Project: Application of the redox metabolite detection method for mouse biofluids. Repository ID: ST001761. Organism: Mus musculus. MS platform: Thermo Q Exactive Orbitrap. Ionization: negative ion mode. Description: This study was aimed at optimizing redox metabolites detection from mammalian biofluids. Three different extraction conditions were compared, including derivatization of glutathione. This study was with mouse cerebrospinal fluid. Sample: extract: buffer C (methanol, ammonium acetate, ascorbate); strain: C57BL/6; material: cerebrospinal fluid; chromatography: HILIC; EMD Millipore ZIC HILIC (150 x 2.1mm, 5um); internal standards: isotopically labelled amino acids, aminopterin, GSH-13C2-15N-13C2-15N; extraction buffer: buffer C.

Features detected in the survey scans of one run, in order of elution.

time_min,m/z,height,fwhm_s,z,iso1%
8.74,165.997,2.2e4,9,-,-
8.74,279.053,2.0e4,3,-,-
8.76,365.054,1.5e5,11,-,-
8.76,408.060,5.5e4,4,-,-
8.76,362.054,5.4e4,4,-,-
8.76,381.049,4.7e4,4,-,-
8.76,309.064,4.1e4,4,-,-
8.76,337.059,2.6e4,8,-,-
8.76,396.961,2.4e4,5,-,-
8.76,304.068,2.1e4,6,-,-
8.77,127.999,2.0e5,35,-,-
8.77,333.047,8.6e4,11,-,-
8.77,321.047,7.8e4,19,-,-
8.77,98.025,6.0e4,41,-,-
8.77,144.030,5.5e4,29,-,-
8.77,364.057,4.5e4,15,-,-
8.77,382.080,4.1e4,4,-,-
8.77,381.032,3.9e4,10,-,-
8.77,141.092,3.5e4,39,-,-
8.77,193.035,3.4e4,11,-,-
8.77,364.070,3.4e4,9,-,-
8.77,199.098,3.0e4,32,-,-
8.77,349.078,3.0e4,21,-,-
8.77,149.034,3.0e4,17,-,-
8.77,157.051,2.6e4,18,-,-
8.77,359.120,2.5e4,15,-,-
8.77,653.160,2.3e4,9,-,-
8.77,151.001,2.2e4,8,-,-
8.77,146.046,2.2e4,11,-,-
8.77,407.063,2.1e4,6,-,-
8.79,228.205,4.7e4,47,-,-
8.79,137.036,4.0e4,17,-,-
8.79,102.028,3.9e4,21,-,-
8.79,371.084,3.8e4,10,-,-
8.79,149.010,3.5e4,10,-,-
8.79,121.041,3.0e4,10,-,-
8.79,356.976,2.7e4,7,-,-
8.79,280.207,2.0e4,7,-,-
8.82,339.057,2.5e5,12,1,23
8.82,341.073,2.5e5,7,1,10
8.82,161.046,1.7e5,22,-,-
8.82,615.183,8.9e4,9,1,19
8.82,249.150,6.7e4,48,-,-
8.82,100.040,4.2e4,51,-,-
8.82,99.045,3.6e4,39,-,-
8.82,93.019,3.5e4,14,-,-
8.82,269.028,2.4e4,6,-,-
8.82,388.026,2.4e4,6,-,-
8.82,257.015,2.2e4,4,-,-
8.82,294.180,2.2e4,4,-,-
8.84,363.056,6.0e4,9,-,-
8.84,343.029,4.0e4,42,-,-
8.84,389.034,2.2e5,7,-,-
8.84,110.025,1.7e5,62,-,-
8.84,115.040,1.4e5,83,-,-
8.84,395.021,1.1e5,7,1,17
8.84,129.056,9.5e4,44,-,-
8.84,371.024,9.3e4,6,-,-
8.84,362.078,9.2e4,12,-,-
8.84,235.170,7.9e4,49,-,-
8.84,145.051,7.0e4,32,-,-
8.84,407.045,6.3e4,9,-,-
8.84,232.984,5.3e4,6,-,-
8.84,220.147,5.2e4,6,-,-
8.84,637.165,4.6e4,6,-,-
8.84,366.068,4.5e4,10,-,-
8.84,152.035,4.2e4,6,-,-
8.84,100.988,3.9e4,32,-,-
8.84,249.171,3.0e4,4,-,-
8.84,331.072,2.7e4,12,-,-
8.84,318.052,2.7e4,4,-,-
8.84,383.066,2.4e4,15,-,-
8.84,270.252,2.2e4,4,-,-
8.84,659.146,2.0e4,4,-,-
8.87,348.063,1.1e5,9,-,-
8.87,319.048,1.1e5,6,-,-
8.87,223.028,8.6e4,45,-,-
8.87,587.049,6.5e4,7,1,18
8.87,213.186,6.2e4,44,-,-
8.87,394.063,5.3e4,7,-,-
8.87,125.024,5.2e4,26,-,-
8.87,373.027,4.9e4,4,-,-
8.87,317.032,4.5e4,4,-,-
8.87,224.083,3.8e4,6,-,-
8.87,239.140,3.3e4,3,-,-
8.87,389.003,3.2e4,4,-,-
8.87,312.172,3.2e4,25,-,-
8.87,409.008,3.2e4,4,-,-
8.87,408.048,3.1e4,4,-,-
8.87,380.064,3.1e4,4,-,-
8.87,265.056,2.9e4,10,-,-
8.87,257.239,2.7e4,4,-,-
8.87,388.006,2.5e4,6,-,-
8.87,589.032,2.5e4,3,-,-
8.89,278.998,2.5e5,9,-,-
8.89,327.034,1.3e5,8,-,-
8.89,402.049,5.2e4,6,-,-
8.89,334.046,2.0e4,6,-,-
8.89,88.040,2.2e5,13,-,-
8.89,335.043,2.0e5,6,-,-
8.89,391.033,1.9e5,7,-,-
8.89,347.043,1.9e5,5,1,25
8.89,390.049,1.5e5,9,-,-
8.89,363.038,1.4e5,6,-,-
8.89,116.983,1.2e5,7,-,-
8.89,237.124,9.7e4,4,-,-
8.89,382.063,9.5e4,15,-,-
8.89,278.002,7.8e4,9,-,-
8.89,409.043,7.5e4,7,-,-
8.89,408.060,7.3e4,4,-,-
8.89,305.051,7.0e4,10,-,-
8.89,88.988,6.8e4,13,-,-
8.89,356.031,6.3e4,4,-,-
8.89,381.048,5.8e4,4,-,-
8.89,309.174,5.0e4,4,-,-
8.92,165.019,2.5e5,54,-,-
8.92,357.028,1.6e5,12,-,-
8.92,557.058,9.6e4,35,-,-
8.92,390.037,7.5e4,9,-,-
8.92,359.067,7.2e4,13,-,-
8.92,364.078,7.0e4,4,-,-
8.92,280.236,6.7e4,4,-,-
8.92,441.051,6.3e4,3,-,-
8.92,579.041,6.2e4,34,-,-
8.92,345.045,5.1e4,9,-,-
8.94,264.161,1.2e5,4,-,-
8.94,566.041,9.3e4,27,-,-
8.94,266.151,7.3e4,4,-,-
8.94,346.047,6.9e4,9,-,-
8.94,390.017,5.5e4,9,-,-
8.97,473.186,9.5e4,7,-,-
8.97,543.061,8.6e4,19,-,-
8.97,392.037,7.7e4,4,-,-
8.97,488.204,7.7e4,7,-,-
8.99,101.061,2.4e5,48,-,-
8.99,373.029,2.4e5,15,1,7
8.99,354.065,2.4e5,6,-,-
8.99,102.020,2.2e5,25,-,-
8.99,419.010,2.1e5,6,-,-
8.99,570.048,1.8e5,4,-,-
8.99,374.054,1.8e5,4,-,-
8.99,381.025,1.7e5,9,-,-
8.99,233.155,1.4e5,6,-,-
8.99,469.212,1.2e5,4,-,-
8.99,333.050,1.2e5,4,-,-
9.01,381.049,3.9e4,4,-,-
9.01,351.087,3.1e4,9,-,-
9.01,542.064,2.3e4,22,-,-
9.02,392.052,2.2e5,7,-,-
9.02,392.065,1.7e5,4,-,-
9.02,382.062,1.3e5,4,-,-
9.04,515.232,2.5e5,7,1,11
9.04,386.066,2.4e5,4,-,-
9.04,520.036,1.6e5,4,-,-
9.04,587.028,1.4e5,6,-,-
9.04,376.005,1.4e5,4,-,-
9.04,394.051,1.3e5,4,-,-
9.06,351.080,6.4e4,9,-,-
9.06,534.080,2.9e4,24,-,-
9.09,322.022,2.3e5,10,-,-
9.11,351.093,2.6e4,13,-,-
9.11,256.236,2.1e5,4,-,-
9.11,442.185,1.8e5,4,-,-
9.11,375.015,1.8e5,7,-,-
9.14,297.048,2.6e5,4,-,-
9.14,374.054,2.0e5,3,-,-
9.14,441.181,1.9e5,19,-,-
9.14,387.071,1.8e5,4,-,-
9.16,452.980,2.9e4,21,-,-
9.19,550.061,2.0e5,4,-,-
9.19,305.212,1.3e5,4,-,-
9.21,220.179,1.8e5,4,-,-
9.23,359.020,5.9e4,27,-,-
9.23,573.059,2.4e4,37,-,-
9.24,392.065,1.5e5,15,1,7
9.24,502.220,1.2e5,4,-,-
9.26,533.059,2.0e5,4,-,-
9.26,363.038,8.2e4,6,-,-
9.26,409.043,5.2e4,6,-,-
9.26,381.048,5.0e4,6,-,-
9.26,332.063,4.7e4,6,-,-
9.26,335.043,4.5e4,4,-,-
9.26,532.062,4.1e4,4,-,-
9.26,306.985,2.5e4,4,-,-
9.26,347.043,1.8e5,4,-,-
9.29,572.058,2.0e5,12,-,-
9.29,241.217,1.3e5,155,-,-
9.29,394.052,1.2e5,4,-,-
9.31,235.170,1.3e5,6,-,-
9.34,343.077,8.8e4,4,-,-
9.34,250.145,7.3e4,4,-,-
9.34,551.053,7.1e4,3,-,-
9.34,392.037,6.7e4,4,-,-
9.34,519.096,5.6e4,12,-,-
9.36,769.070,2.3e5,10,-,-
9.36,390.049,1.3e5,8,-,-
9.36,102.020,1.2e5,16,-,-
9.36,394.064,9.0e4,5,-,-
9.36,228.205,8.6e4,6,-,-
9.36,359.067,8.1e4,12,-,-
9.36,433.006,8.1e4,6,-,-
9.36,223.028,7.4e4,4,-,-
9.36,436.025,6.9e4,4,-,-
9.38,533.059,1.1e5,4,-,-
9.38,395.969,7.4e4,7,-,-
9.38,335.043,5.7e4,6,-,-
9.38,409.044,5.0e4,6,-,-
9.38,346.047,2.3e4,13,-,-
9.39,391.033,2.4e5,12,-,-
9.39,349.042,2.3e5,13,-,-
9.39,374.054,2.2e5,3,-,-
9.39,161.009,2.1e5,81,-,-
9.39,87.045,2.0e5,266,-,-
9.39,347.043,1.6e5,4,-,-
9.39,339.058,1.5e5,8,-,-
9.39,88.004,1.4e5,281,-,-
9.39,72.993,1.3e5,15,-,-
9.39,317.033,1.1e5,4,-,-
9.39,154.015,1.1e5,21,-,-
9.39,332.063,1.0e5,4,-,-
9.39,363.038,9.9e4,5,-,-
9.39,442.184,9.6e4,4,-,-
9.39,88.012,9.4e4,7,-,-
9.39,269.249,9.4e4,8,-,-
9.39,373.058,8.6e4,3,-,-
9.39,278.002,8.6e4,12,-,-
9.39,390.037,8.1e4,6,-,-
9.39,319.048,7.2e4,4,-,-
9.39,362.052,6.7e4,7,-,-
9.39,125.900,6.2e4,6,-,-
9.39,391.068,6.2e4,4,-,-
9.39,366.068,5.7e4,29,-,-
9.39,389.003,5.0e4,12,-,-
9.39,381.049,5.0e4,4,-,-
9.39,306.985,4.6e4,4,-,-
9.41,207.015,1.5e5,6,-,-
9.41,282.252,1.0e5,67,-,-
9.41,373.027,9.6e4,9,-,-
9.41,305.052,7.4e4,11,-,-
9.41,408.060,6.7e4,6,-,-
9.41,330.980,6.2e4,4,-,-
9.41,265.083,5.9e4,6,-,-
9.41,389.053,5.8e4,3,-,-
9.41,409.009,4.3e4,12,-,-
9.41,263.957,4.1e4,4,-,-
9.41,581.032,4.1e4,4,-,-
9.41,349.059,3.9e4,4,-,-
9.41,321.047,3.8e4,4,-,-
9.43,327.034,1.4e5,19,-,-
9.43,116.983,1.2e5,6,-,-
9.43,128.997,8.5e4,175,-,-
9.43,407.045,8.4e4,18,-,-
9.43,227.072,4.7e4,10,-,-
9.43,402.049,4.3e4,10,-,-
9.43,371.024,3.0e4,11,-,-
9.43,280.236,2.9e4,4,-,-
9.43,391.053,2.6e4,3,-,-
9.43,471.026,2.5e4,10,-,-
9.43,361.023,2.0e4,13,-,-
9.45,341.110,2.4e4,6,-,-
9.46,112.988,2.4e5,23,-,-
9.46,587.049,1.4e5,12,-,-
9.46,175.045,7.9e4,4,-,-
9.46,146.025,5.4e4,35,-,-
9.46,235.121,3.4e4,6,-,-
9.46,324.094,3.1e4,14,-,-
9.46,225.186,2.7e4,9,-,-
9.46,241.145,2.4e4,32,-,-
9.46,371.042,2.2e4,4,-,-
9.46,262.153,2.1e4,4,-,-
9.46,391.011,2.0e4,6,-,-
9.48,74.991,7.2e4,9,-,-
9.48,161.046,5.9e4,42,-,-
9.48,277.057,5.5e4,5,-,-
9.48,168.013,5.3e4,30,-,-
9.48,345.044,5.1e4,15,-,-
9.48,200.025,4.9e4,8,-,-
9.48,408.060,4.6e4,5,-,-
9.48,152.035,4.5e4,40,-,-
9.48,124.040,3.9e4,18,-,-
9.48,323.062,3.6e4,6,-,-
9.48,225.796,3.5e4,6,-,-
9.48,603.044,3.3e4,12,-,-
9.48,149.034,3.2e4,9,-,-
9.48,247.046,3.1e4,4,-,-
9.48,309.047,3.0e4,6,-,-
9.48,294.180,2.9e4,4,-,-
9.48,249.170,2.7e4,4,-,-
9.48,152.989,2.5e4,17,-,-
9.48,396.961,2.4e4,7,-,-
9.48,370.059,2.3e4,3,-,-
9.48,380.028,2.3e4,3,-,-
9.48,123.056,2.3e4,17,-,-
9.48,453.015,2.2e4,4,-,-
9.50,395.021,1.5e5,18,-,-
9.51,132.868,1.5e5,30,-,-
9.51,175.039,1.2e5,5,-,-
9.51,166.054,8.5e4,12,-,-
9.51,125.900,7.9e4,6,-,-
9.51,134.865,7.4e4,27,-,-
9.51,137.967,6.5e4,23,-,-
9.51,371.067,5.3e4,8,-,-
9.51,215.005,5.1e4,12,-,-
9.51,160.025,4.0e4,29,-,-
9.51,103.999,3.8e4,34,-,-
9.51,459.327,3.5e4,8,-,-
9.51,121.041,3.0e4,12,-,-
9.51,299.044,2.7e4,5,-,-
9.51,408.047,2.7e4,5,-,-
9.51,130.051,2.4e4,18,-,-
9.51,223.134,2.4e4,5,-,-
9.51,354.065,2.4e4,4,-,-
9.51,252.964,2.3e4,5,-,-
9.51,273.006,2.1e4,3,-,-
9.51,388.025,2.0e4,5,-,-
9.51,340.061,2.0e4,7,-,-
9.51,265.164,2.0e4,14,-,-
9.53,306.077,1.1e5,13,1,24
9.53,226.997,5.0e4,20,-,-
9.53,284.268,4.7e4,9,-,-
9.53,356.976,4.5e4,9,-,-
9.53,136.863,4.2e4,23,-,-
9.53,410.985,3.3e4,6,-,-
9.53,234.158,3.1e4,5,-,-
9.53,166.043,3.0e4,6,-,-
9.53,593.037,2.8e4,12,-,-
9.56,162.041,3.3e4,30,-,-
9.56,93.019,3.0e4,6,-,-
9.56,388.050,2.8e4,18,-,-
9.56,133.066,2.7e4,11,-,-
9.56,153.092,2.3e4,9,-,-
9.56,239.202,2.0e4,14,-,-
9.56,149.994,2.0e4,9,-,-
9.58,396.024,2.0e4,6,-,-
9.58,264.160,1.0e5,94,-,-
9.58,200.174,4.6e4,29,-,-
9.58,170.028,3.9e4,39,-,-
9.58,90.028,3.9e4,39,-,-
9.58,93.001,3.7e4,40,-,-
9.58,179.989,2.6e4,8,-,-
9.58,149.097,2.5e4,15,-,-
9.58,198.990,2.3e4,8,-,-
9.58,266.151,2.2e4,3,-,-
9.58,212.003,2.2e4,12,-,-
9.61,185.155,5.5e4,42,-,-
9.61,350.995,4.3e4,8,-,-
9.61,134.047,4.1e4,29,-,-
9.61,276.992,3.7e4,15,-,-
9.61,112.999,2.6e4,11,-,-
9.61,199.134,2.5e4,8,-,-
9.61,382.101,2.5e4,12,-,-
9.61,131.071,2.5e4,14,-,-
9.61,125.061,2.3e4,11,-,-
9.64,114.936,5.0e4,35,-,-
9.64,321.047,4.1e4,21,-,-
9.64,175.087,3.6e4,6,-,-
9.64,141.056,2.2e4,14,-,-
9.64,173.958,2.1e4,8,-,-
9.66,225.099,8.5e4,15,-,-
9.66,228.997,6.5e4,20,-,-
9.66,98.025,6.5e4,42,-,-
9.66,140.978,4.6e4,20,-,-
9.66,254.015,2.3e4,12,-,-
9.66,166.023,2.3e4,11,-,-
9.66,270.975,2.0e4,3,-,-
9.66,350.074,2.0e4,9,-,-
9.69,104.035,1.3e5,15,-,-
9.69,174.041,1.2e5,15,-,-
9.69,162.960,4.2e4,9,-,-
9.71,127.004,2.0e5,28,-,-
9.71,435.079,6.9e4,18,-,-
9.71,156.943,6.5e4,27,-,-
9.71,108.042,3.5e4,14,-,-
9.71,222.915,3.3e4,14,-,-
9.71,258.921,2.5e4,17,-,-
9.71,91.040,2.2e4,15,-,-
9.74,154.947,5.1e4,32,-,-
9.74,127.076,3.3e4,39,-,-
9.74,112.040,2.8e4,32,-,-
9.74,155.071,2.6e4,24,-,-
9.74,411.016,2.4e4,20,-,-
9.74,123.045,2.1e4,6,-,-
9.76,96.977,9.9e4,8,-,-
9.76,320.063,8.4e4,17,-,-
9.76,122.968,4.9e4,23,-,-
9.76,126.020,4.1e4,39,-,-
9.76,145.123,4.0e4,40,-,-
9.76,188.940,3.9e4,17,-,-
9.76,173.082,3.1e4,33,-,-
9.76,149.046,2.9e4,17,-,-
9.76,157.051,2.7e4,6,-,-
9.76,180.958,2.6e4,6,-,-
9.76,242.221,2.1e4,21,-,-
9.76,149.061,2.0e4,8,-,-
9.78,358.047,4.3e4,5,-,-
9.78,239.140,2.5e4,29,-,-
9.79,380.048,1.2e5,17,-,-
9.79,191.010,5.9e4,9,-,-
9.79,74.994,4.6e4,29,-,-
9.79,116.960,4.5e4,23,-,-
